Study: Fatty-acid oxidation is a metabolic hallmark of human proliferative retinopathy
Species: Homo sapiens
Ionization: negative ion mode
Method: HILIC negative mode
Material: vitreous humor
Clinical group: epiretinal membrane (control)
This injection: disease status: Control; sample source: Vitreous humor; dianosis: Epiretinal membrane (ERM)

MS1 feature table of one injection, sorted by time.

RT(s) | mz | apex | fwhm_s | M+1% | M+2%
766 | 136.991 | 3.3e5 | 2 | - | -
767 | 89.024 | 1.1e6 | 3 | - | -
767 | 120.022 | 7.5e5 | 2 | - | -
767 | 76.970 | 1.6e6 | 5 | - | -
767 | 136.991 | 3.6e5 | 3 | - | -
769 | 89.024 | 1.1e6 | 2 | 5 | -
769 | 95.980 | 4.9e5 | 4 | - | -
769 | 155.947 | 7.1e5 | 4 | - | -
769 | 142.518 | 2.7e5 | 2 | - | -
770 | 172.950 | 4.2e5 | 15 | - | -
770 | 212.064 | 1.7e5 | 28 | - | -
770 | 212.084 | 1.6e5 | 4 | - | -
770 | 136.991 | 3.4e5 | 2 | - | -
771 | 89.024 | 1.1e6 | 4 | - | -
772 | 76.970 | 1.4e6 | 2 | - | -
772 | 155.947 | 6.7e5 | 2 | - | -
773 | 76.970 | 1.4e6 | 2 | - | -
774 | 89.024 | 1.1e6 | 4 | - | -
774 | 121.029 | 1.6e5 | 1 | - | -
774 | 120.017 | 1.9e5 | 2 | - | -
774 | 121.024 | 1.5e5 | 7 | - | -
775 | 197.056 | 3.5e5 | 9 | - | -
776 | 76.970 | 1.5e6 | 4 | - | -
776 | 156.001 | 2.5e5 | 69 | - | -
776 | 172.952 | 3.2e5 | 2 | - | -
776 | 331.036 | 1.5e5 | 9 | - | -
777 | 172.952 | 3.4e5 | 4 | - | -
777 | 155.947 | 6.5e5 | 4 | - | -
778 | 89.024 | 1.0e6 | 2 | - | -
778 | 136.991 | 3.9e5 | 13 | - | -
778 | 285.040 | 1.5e5 | 8 | - | -
778 | 121.025 | 2.3e5 | 4 | - | -
782 | 76.970 | 1.5e6 | 5 | - | -
782 | 89.024 | 1.0e6 | 1 | - | -
783 | 89.024 | 1.1e6 | 1 | - | -
783 | 155.947 | 7.4e5 | 9 | - | -
783 | 95.980 | 4.0e5 | 2 | - | -
784 | 76.970 | 1.4e6 | 2 | - | -
784 | 89.024 | 1.1e6 | 3 | - | -
786 | 165.051 | 2.2e5 | 12 | - | -
787 | 76.970 | 1.6e6 | 8 | - | -
788 | 95.980 | 4.8e5 | 7 | - | -
789 | 89.024 | 1.0e6 | 3 | - | -
789 | 172.950 | 4.2e5 | 12 | - | -
790 | 243.368 | 6.1e5 | 166 | - | -
790 | 136.991 | 3.3e5 | 2 | - | -
790 | 212.085 | 1.6e5 | 6 | - | -
791 | 89.024 | 1.0e6 | 2 | - | -
791 | 243.702 | 1.9e5 | 6 | - | -
791 | 136.991 | 3.4e5 | 1 | - | -
792 | 89.024 | 1.1e6 | 3 | - | -
792 | 155.947 | 7.3e5 | 4 | - | -
793 | 212.085 | 1.5e5 | 6 | - | -
793 | 136.991 | 3.6e5 | 3 | - | -
794 | 172.951 | 3.9e5 | 11 | - | -
794 | 140.986 | 1.6e5 | 22 | - | -
795 | 155.947 | 7.2e5 | 2 | - | -
796 | 76.970 | 1.7e6 | 3 | - | -
796 | 95.980 | 4.6e5 | 7 | - | -
796 | 120.022 | 1.1e6 | 1 | - | -
797 | 156.944 | 5.0e5 | 7 | - | -
797 | 172.950 | 4.2e5 | 4 | - | -
798 | 76.970 | 1.6e6 | 2 | - | -
799 | 120.022 | 1.1e6 | 4 | - | -
799 | 120.022 | 9.7e5 | 1 | - | -
799 | 155.947 | 7.7e5 | 9 | - | -
799 | 95.980 | 4.7e5 | 7 | - | -
799 | 172.950 | 4.0e5 | 8 | - | -
801 | 156.944 | 5.1e5 | 4 | - | -
802 | 76.970 | 1.6e6 | 3 | - | -
802 | 136.991 | 3.6e5 | 3 | - | -
802 | 120.022 | 9.7e5 | 1 | - | -
803 | 89.024 | 1.1e6 | 9 | - | -
803 | 120.022 | 8.2e5 | 4 | - | -
803 | 212.085 | 1.6e5 | 6 | - | -
804 | 76.970 | 1.6e6 | 2 | - | -
805 | 89.024 | 1.2e6 | 2 | 5 | -
806 | 76.970 | 1.4e6 | 2 | - | -
806 | 95.980 | 4.5e5 | 3 | - | -
806 | 136.991 | 3.9e5 | 3 | - | -
806 | 76.970 | 1.6e6 | 4 | - | -
807 | 89.024 | 1.1e6 | 5 | - | -
807 | 172.951 | 4.5e5 | 7 | - | -
807 | 136.991 | 3.6e5 | 4 | - | -
807 | 212.065 | 1.6e5 | 23 | - | -
807 | 117.019 | 1.8e5 | 68 | - | -
808 | 120.022 | 7.2e5 | 3 | - | -
808 | 156.944 | 5.2e5 | 6 | - | -
808 | 313.931 | 4.5e5 | 256 | - | -
808 | 116.929 | 3.3e5 | 29 | - | -
809 | 391.909 | 1.6e5 | 142 | - | -
809 | 172.951 | 4.7e5 | 7 | - | -
810 | 212.085 | 1.5e5 | 9 | - | -
811 | 120.022 | 7.1e5 | 7 | - | -
811 | 155.947 | 7.3e5 | 5 | - | -
812 | 89.024 | 1.0e6 | 1 | - | -
812 | 155.947 | 7.7e5 | 10 | - | -
813 | 76.970 | 1.5e6 | 3 | - | -
813 | 172.950 | 4.1e5 | 10 | - | -
815 | 142.017 | 3.9e5 | 19 | - | -
